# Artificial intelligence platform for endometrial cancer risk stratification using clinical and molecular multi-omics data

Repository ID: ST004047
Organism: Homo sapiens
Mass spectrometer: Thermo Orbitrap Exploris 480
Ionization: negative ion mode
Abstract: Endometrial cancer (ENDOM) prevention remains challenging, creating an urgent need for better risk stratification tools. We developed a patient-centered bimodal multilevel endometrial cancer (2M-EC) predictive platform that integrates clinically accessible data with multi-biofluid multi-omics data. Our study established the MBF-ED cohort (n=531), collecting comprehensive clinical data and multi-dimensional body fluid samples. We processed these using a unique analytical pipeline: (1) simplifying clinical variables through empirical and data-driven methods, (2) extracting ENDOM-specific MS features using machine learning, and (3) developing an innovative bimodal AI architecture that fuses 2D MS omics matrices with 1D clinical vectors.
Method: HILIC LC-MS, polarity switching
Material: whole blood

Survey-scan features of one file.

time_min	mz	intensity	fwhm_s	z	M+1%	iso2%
6.72	1082.984	3.7e6	16	1	38	-
6.72	848.013	2.1e6	5	-	-	-
6.72	472.037	1.4e6	15	-	-	-
6.72	676.019	1.4e6	3	-	-	-
6.72	988.059	1.2e6	4	-	-	-
6.72	354.994	1.0e6	5	-	-	-
6.72	963.975	1.0e6	6	-	-	-
6.72	1057.957	1.0e6	5	-	-	-
6.72	829.490	9.1e5	6	2	119	-
6.73	742.048	7.0e6	5	-	-	-
6.73	791.981	5.2e6	15	-	-	-
6.73	373.010	5.0e6	22	-	-	-
6.73	926.966	4.5e6	16	-	-	-
6.73	906.055	2.9e6	5	-	-	-
6.73	651.009	2.3e6	18	-	-	-
6.73	659.001	2.2e6	16	-	-	-
6.73	1038.492	1.8e6	13	-	-	-
6.73	915.487	1.7e6	13	-	-	-
6.73	352.997	1.6e6	3	-	-	-
6.73	456.982	1.5e6	4	-	-	-
6.73	362.982	1.3e6	13	-	-	-
6.73	1034.499	1.3e6	5	-	-	-
6.73	102.056	1.1e6	4	-	-	-
6.74	1008.969	4.8e6	16	-	-	-
6.74	815.015	1.5e6	8	-	-	-
6.74	614.985	1.3e6	6	-	-	-
6.74	141.004	1.1e6	15	-	-	-
6.74	142.016	1.1e6	4	-	-	-
6.75	143.021	7.5e6	32	-	-	-
6.75	895.018	6.0e6	16	1	34	-
6.75	575.997	3.1e6	17	-	-	-
6.75	823.007	3.0e6	15	-	-	-
6.75	992.996	2.7e6	15	-	-	-
6.75	615.994	2.4e6	10	-	-	-
6.75	82.112	2.1e6	14	-	-	-
6.75	1109.015	1.3e6	9	-	-	-
6.75	72.113	9.7e5	16	-	-	-
6.75	81.224	9.1e5	9	-	-	-
6.75	308.031	8.7e5	9	-	-	-
6.75	620.988	7.3e5	3	-	-	-
